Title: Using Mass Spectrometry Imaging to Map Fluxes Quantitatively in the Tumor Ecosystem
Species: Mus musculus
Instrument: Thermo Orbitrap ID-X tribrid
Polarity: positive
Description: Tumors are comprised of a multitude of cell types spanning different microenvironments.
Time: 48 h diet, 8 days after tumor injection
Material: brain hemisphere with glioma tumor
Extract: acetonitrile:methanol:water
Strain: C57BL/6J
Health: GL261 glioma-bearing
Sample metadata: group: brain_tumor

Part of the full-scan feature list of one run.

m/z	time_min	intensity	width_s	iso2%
276.196	12.83	4.2e3	80	-
139.018	12.83	3.8e3	16	-
656.775	12.83	3.6e3	27	-
99.066	12.83	3.5e3	20	-
126.066	12.83	3.3e3	27	-
194.085	12.87	3.6e4	88	-
239.139	12.87	3.0e4	235	-
83.060	12.87	7.5e3	25	-
123.080	12.87	5.2e3	49	-
170.118	12.87	5.2e3	39	-
105.055	12.87	5.0e3	20	-
159.061	12.87	4.8e3	20	-
173.081	12.87	4.6e3	29	-
115.087	12.87	4.5e3	33	-
236.909	12.87	4.2e3	43	-
100.112	12.87	4.0e3	20	-
100.039	12.87	2.8e3	63	-
128.953	12.90	1.1e4	12	-
145.986	12.90	8.6e3	29	-
222.149	12.90	3.8e3	88	-
236.149	12.90	2.8e3	51	-
212.092	12.93	8.0e4	29	5
198.950	12.93	4.0e4	37	-
596.809	12.93	1.3e4	113	-
748.827	12.93	9.7e3	92	-
770.809	12.93	5.5e3	16	-
111.055	12.93	4.2e3	14	-
277.972	12.93	4.1e3	20	-
239.135	12.93	4.0e3	88	-
126.055	12.93	3.6e3	21	-
434.846	12.93	3.6e3	8	-
168.069	12.93	3.1e3	23	-
202.177	12.93	3.0e3	47	-
171.113	12.96	5.0e4	237	-
213.098	12.96	3.6e4	94	-
128.953	12.96	3.2e4	10	-
572.863	12.96	2.7e4	113	-
438.855	12.96	2.2e4	53	-
121.965	12.96	1.3e4	66	-
158.154	12.96	6.5e3	14	-
188.070	12.96	6.4e3	41	-
141.051	12.96	6.2e3	18	-
191.091	12.96	6.2e3	16	-
478.848	12.96	5.7e3	12	-
618.790	12.96	5.6e3	14	-
157.028	12.96	5.2e3	14	-
130.966	12.96	5.1e3	25	-
86.096	12.96	4.7e3	20	-
396.891	12.96	4.5e3	10	-
147.984	12.96	4.3e3	35	-
794.754	12.96	4.2e3	20	-
110.060	12.96	4.0e3	43	-
538.815	12.96	3.7e3	20	-
258.891	12.96	3.5e3	31	-
434.855	12.96	2.9e3	37	-
190.067	12.96	2.8e3	59	-
122.096	13.00	7.8e4	14	-
396.899	13.00	6.2e4	25	-
121.966	13.00	6.2e4	35	-
418.881	13.00	5.6e4	12	-
123.055	13.00	4.6e4	43	-
104.071	13.00	2.3e4	239	-
594.845	13.00	1.9e4	12	-
616.827	13.00	1.5e4	12	-
638.809	13.00	1.3e4	10	-
145.134	13.00	1.3e4	29	-
87.044	13.00	1.2e4	45	-
298.912	13.00	1.2e4	16	-
121.086	13.00	1.1e4	41	-
280.902	13.00	1.1e4	16	-
460.837	13.00	9.9e3	14	-
320.895	13.00	8.6e3	10	-
114.091	13.00	8.1e3	14	-
88.076	13.00	7.4e3	16	-
104.037	13.00	7.0e3	62	-
95.060	13.00	6.8e3	33	-
302.884	13.00	6.7e3	12	-
103.075	13.00	6.5e3	31	-
420.857	13.00	6.2e3	23	-
105.045	13.00	5.3e3	12	-
99.055	13.00	4.9e3	12	-
115.087	13.00	4.7e3	21	-
658.783	13.00	4.7e3	12	-
93.040	13.00	4.5e3	10	-
280.873	13.00	4.5e3	12	-
792.791	13.00	4.3e3	10	-
130.086	13.00	3.9e3	33	-
139.018	13.00	3.7e3	10	-
618.803	13.00	3.6e3	16	-
440.852	13.00	3.2e3	18	-
195.088	13.00	2.9e3	86	-
440.863	13.03	4.0e4	12	-
462.845	13.03	3.1e4	10	-
220.932	13.03	2.1e4	12	-
168.945	13.03	1.2e4	8	-
660.791	13.03	9.7e3	10	-
540.823	13.03	8.9e3	8	-
324.866	13.03	7.8e3	8	-
500.830	13.03	7.8e3	8	-
682.773	13.03	6.8e3	10	-
680.766	13.03	6.4e3	10	-
116.071	13.03	5.7e3	17	-
342.876	13.03	5.7e3	12	-
86.060	13.03	5.6e3	21	-
562.804	13.03	5.6e3	10	-
546.828	13.03	5.1e3	10	-
105.954	13.03	4.8e3	61	-
96.044	13.03	4.8e3	25	-
110.071	13.03	4.2e3	27	-
118.065	13.03	4.1e3	37	-
418.872	13.03	4.1e3	16	-
814.774	13.03	4.1e3	8	-
322.890	13.03	3.7e3	12	-
221.938	13.03	3.4e3	29	-
518.840	13.03	3.0e3	8	-
484.827	13.06	1.8e4	12	-
83.060	13.06	6.1e3	23	-
234.073	13.06	5.5e3	10	-
590.792	13.06	5.3e3	14	-
382.869	13.06	4.0e3	8	-
93.045	13.06	3.6e3	10	-
242.913	13.09	1.7e4	12	-
568.809	13.09	6.5e3	12	-
506.809	13.09	4.5e3	10	-
410.856	13.09	3.4e3	19	-
154.086	13.09	3.2e3	19	-
244.191	13.09	3.0e3	51	-
392.845	13.13	2.4e4	23	-
370.863	13.13	2.1e4	23	-
476.828	13.13	1.3e4	23	-
130.159	13.13	1.1e4	17	-
560.810	13.13	1.1e4	23	-
516.846	13.13	8.2e3	21	-
261.121	13.13	8.1e3	18	-
706.793	13.13	7.7e3	17	-
72.081	13.13	6.7e3	17	-
132.102	13.13	6.1e3	31	-
95.060	13.13	6.1e3	8	-
105.045	13.13	5.6e3	17	-
128.071	13.13	4.4e3	90	-
170.118	13.13	3.8e3	19	-
432.864	13.13	3.6e3	21	-
213.073	13.16	5.3e4	16	-
622.811	13.16	8.4e3	23	-
644.792	13.16	7.8e3	21	-
220.930	13.16	7.0e3	19	-
103.075	13.16	5.1e3	10	-
666.774	13.16	4.7e3	17	-
277.089	13.16	4.6e3	21	-
224.906	13.16	4.5e3	29	-
319.895	13.16	4.1e3	23	-
728.774	13.16	3.8e3	17	-
702.792	13.16	3.3e3	15	-
534.828	13.16	3.0e3	13	-
220.932	13.19	4.1e4	10	-
234.073	13.19	1.0e4	12	-
299.959	13.19	7.6e3	35	-
202.921	13.19	6.4e3	16	-
213.070	13.19	5.7e3	12	-
790.775	13.19	5.3e3	19	-
665.820	13.19	4.2e3	12	-
299.110	13.19	4.0e3	16	-
282.909	13.19	3.3e3	25	-
656.803	13.19	3.3e3	10	-
168.944	13.22	6.5e4	15	-
340.875	13.22	3.3e4	8	-
242.913	13.22	3.0e4	15	-
264.895	13.22	1.8e4	23	-
454.846	13.22	1.7e4	23	-
538.828	13.22	1.4e4	23	-
144.927	13.22	1.2e4	13	-
738.812	13.22	1.1e4	13	-
340.873	13.22	8.9e3	19	-
286.876	13.22	8.6e3	21	-
636.793	13.22	7.1e3	17	-
432.838	13.22	6.6e3	21	-
348.881	13.22	5.6e3	23	-
446.835	13.22	5.6e3	10	-
435.855	13.22	5.5e3	13	-
760.794	13.22	5.4e3	15	-
86.060	13.22	5.1e3	17	-
175.119	13.22	5.0e3	27	-
208.935	13.22	4.7e3	13	-
264.893	13.22	4.4e3	23	-
884.794	13.22	4.3e3	12	-
326.867	13.22	4.2e3	21	-
550.838	13.22	4.0e3	15	-
212.032	13.22	3.6e3	10	-
658.774	13.22	3.5e3	12	-
718.802	13.22	3.5e3	13	-
576.820	13.22	3.5e3	13	-
200.957	13.22	3.2e3	45	-
729.794	13.22	2.9e3	8	-
274.906	13.26	8.0e4	15	-
424.865	13.26	7.3e4	17	-
326.873	13.26	4.7e4	23	-
318.900	13.26	3.1e4	15	-
486.839	13.26	2.8e4	17	-
530.829	13.26	2.7e4	15	-
202.925	13.26	2.3e4	33	-
234.913	13.26	2.2e4	19	-
552.811	13.26	2.2e4	17	-
632.848	13.26	1.1e4	17	-
358.893	13.26	9.7e3	15	-
380.867	13.26	8.9e3	12	-
716.830	13.26	8.4e3	15	-
548.866	13.26	7.7e3	13	-
684.811	13.26	6.9e3	21	-
822.794	13.26	6.8e3	13	-
519.838	13.26	6.6e3	12	-
88.076	13.26	6.1e3	10	-
464.883	13.26	5.7e3	17	-
304.891	13.26	5.4e3	23	-
104.037	13.26	4.9e3	10	-
782.775	13.26	4.6e3	15	-
592.803	13.26	4.4e3	15	-
749.803	13.26	4.3e3	13	-
696.820	13.26	3.9e3	12	-
314.903	13.26	3.8e3	13	-
687.802	13.26	3.6e3	10	-
292.908	13.26	3.5e3	17	-
104.008	13.26	3.5e3	12	-
720.775	13.26	3.4e3	15	-
186.944	13.26	3.4e3	15	-
402.883	13.29	3.6e4	17	-
508.847	13.29	2.8e4	17	-
486.865	13.29	2.5e4	13	-
592.830	13.29	2.5e4	13	-
570.847	13.29	2.1e4	17	-
654.830	13.29	2.0e4	15	-
676.812	13.29	1.9e4	15	-
614.811	13.29	1.7e4	17	-
252.928	13.29	9.5e3	17	-
302.896	13.29	6.6e3	27	-
242.911	13.29	5.4e3	31	-
561.829	13.29	5.3e3	10	-
257.948	13.29	5.0e3	37	-
143.068	13.29	4.8e3	13	-
800.812	13.29	4.6e3	13	-
541.820	13.29	4.4e3	13	-
634.820	13.29	4.1e3	15	-
791.795	13.29	3.8e3	12	-
623.829	13.29	3.7e3	15	-
603.819	13.29	3.6e3	12	-
844.775	13.29	3.6e3	8	-
629.802	13.29	3.5e3	15	-
812.756	13.29	3.4e3	15	-
466.842	13.29	3.3e3	10	-
68.727	13.29	3.1e3	12	-
526.883	13.29	3.1e3	12	-
203.955	13.29	3.0e3	15	-
122.096	13.32	6.0e4	13	-
208.939	13.32	3.9e4	15	-
698.793	13.32	1.3e4	15	-
121.086	13.32	8.4e3	10	-
158.154	13.32	7.2e3	21	-
581.838	13.32	6.4e3	13	-
268.893	13.32	4.6e3	17	-
281.948	13.32	3.7e3	41	-
498.809	13.32	3.7e3	17	-
324.878	13.32	3.3e3	25	-
100.112	13.32	3.2e3	23	-
364.870	13.32	2.9e3	17	-
280.914	13.35	1.0e4	29	-
103.956	13.35	9.9e3	12	-
99.055	13.35	3.9e3	25	-
126.055	13.35	3.5e3	15	-
132.965	13.35	3.4e3	45	-
649.811	13.35	3.3e3	19	-
144.925	13.38	3.2e4	8	-
72.081	13.38	7.2e3	10	-
95.060	13.38	6.5e3	13	-
86.909	13.38	6.3e3	12	-
100.076	13.38	5.8e3	13	-
104.037	13.38	5.6e3	29	-
222.939	13.38	4.0e3	25	-
84.044	13.38	3.3e3	19	-
116.070	13.38	3.3e3	10	-
356.856	13.42	4.6e4	8	-
396.849	13.42	2.2e4	10	-
462.820	13.42	1.4e4	10	-
440.838	13.42	9.5e3	8	-
418.857	13.42	6.8e3	8	-
524.821	13.42	6.4e3	6	-
292.882	13.42	5.9e3	8	-
188.070	13.42	5.8e3	45	-
252.890	13.42	5.8e3	10	-
334.874	13.42	5.2e3	10	-
502.839	13.42	5.1e3	8	-
105.045	13.42	5.0e3	14	-
115.087	13.42	4.0e3	18	-
670.803	13.42	3.7e3	8	-
152.071	13.42	3.1e3	10	-
144.926	13.45	6.6e4	6	40
184.920	13.45	5.4e4	10	-
280.873	13.45	4.1e4	10	-
372.830	13.45	3.3e4	8	-
78.956	13.45	2.8e4	8	-
84.911	13.45	2.6e4	14	-
302.855	13.45	2.5e4	8	-
342.847	13.45	1.4e4	10	-
412.823	13.45	1.4e4	8	-
121.086	13.45	1.2e4	40	-
408.819	13.45	7.9e3	8	-
386.837	13.45	7.4e3	12	-
224.912	13.45	6.8e3	12	-
89.060	13.45	6.3e3	35	-
84.911	13.45	4.9e3	21	-
96.044	13.45	3.8e3	20	-
266.866	13.48	7.4e4	8	-
306.858	13.48	5.4e4	8	-
236.909	13.48	4.7e4	14	8
258.891	13.48	3.9e4	10	-
388.804	13.48	2.2e4	8	-
318.829	13.48	1.8e4	10	-
176.871	13.48	1.2e4	18	-
428.796	13.48	1.0e4	12	-
268.864	13.48	1.0e4	8	-
86.909	13.48	8.4e3	8	-
308.856	13.48	7.6e3	8	-
78.955	13.48	5.9e3	10	-
103.075	13.48	5.3e3	29	-
95.060	13.48	5.2e3	16	-
434.855	13.48	4.9e3	6	-
123.100	13.48	4.7e3	36	-
116.071	13.48	3.9e3	12	-
366.822	13.48	3.8e3	8	-
116.143	13.48	3.4e3	33	-
282.840	13.51	6.8e4	10	-
121.966	13.51	5.1e4	30	-
322.832	13.51	4.0e4	8	-
338.806	13.51	3.6e4	10	-
200.894	13.51	3.4e4	10	-
296.847	13.51	2.7e4	10	-
334.803	13.51	1.8e4	12	-
404.778	13.51	1.5e4	8	-
284.838	13.51	1.4e4	10	-
374.795	13.51	9.6e3	8	-
162.897	13.51	8.7e3	12	-
80.049	13.51	7.7e3	10	-
324.830	13.51	6.8e3	8	-
202.892	13.51	4.9e3	8	-
336.801	13.51	4.6e3	8	-
298.845	13.51	4.6e3	8	-
139.123	13.51	4.3e3	25	-
84.044	13.51	3.7e3	14	-
162.899	13.55	7.2e4	14	-
74.096	13.55	5.3e4	39	-
274.865	13.55	4.4e4	30	-
420.752	13.55	1.1e4	12	-
382.796	13.55	8.2e3	10	-
390.769	13.55	7.3e3	8	-
180.871	13.55	7.1e3	8	-
340.804	13.55	6.7e3	10	-
314.819	13.55	6.5e3	24	-
276.863	13.55	6.4e3	28	-
482.752	13.55	4.1e3	12	-
476.718	13.55	3.0e3	12	-
216.868	13.58	3.3e4	16	-
300.812	13.58	1.8e4	16	-
398.770	13.58	9.2e3	16	-
218.866	13.58	6.1e3	16	-
352.775	13.58	5.5e3	22	-
520.708	13.58	4.3e3	8	-
298.814	13.61	6.8e4	16	-
94.929	13.61	6.3e4	10	-
354.780	13.61	3.0e4	14	-
312.821	13.61	2.7e4	26	-
350.777	13.61	2.0e4	22	-
406.743	13.61	8.8e3	20	-
498.726	13.61	6.4e3	16	-
536.682	13.61	4.7e3	16	-
277.095	13.61	4.5e3	26	-
318.784	13.61	4.1e3	14	-
273.922	13.61	3.7e3	20	-
560.727	13.61	3.6e3	14	-
400.768	13.61	3.6e3	12	-
614.656	13.61	3.5e3	10	-
660.683	13.61	3.5e3	10	-
500.724	13.61	3.0e3	12	-
314.787	13.64	8.0e4	14	-
96.928	13.64	4.1e4	14	-
370.754	13.64	2.9e4	14	-
316.786	13.64	2.6e4	14	-
232.842	13.64	2.5e4	14	-
292.837	13.64	1.5e4	18	-
254.881	13.64	1.5e4	22	-
372.752	13.64	1.3e4	14	-
414.744	13.64	1.2e4	12	-
356.778	13.64	1.1e4	16	-
436.726	13.64	1.1e4	16	-
514.700	13.64	1.0e4	10	-
452.700	13.64	8.3e3	14	-
368.749	13.64	8.1e3	14	-
96.927	13.64	7.9e3	12	-
234.840	13.64	7.8e3	14	-
114.091	13.64	7.4e3	35	-
416.742	13.64	6.4e3	12	-
676.657	13.64	5.3e3	12	-
576.700	13.64	4.9e3	10	-
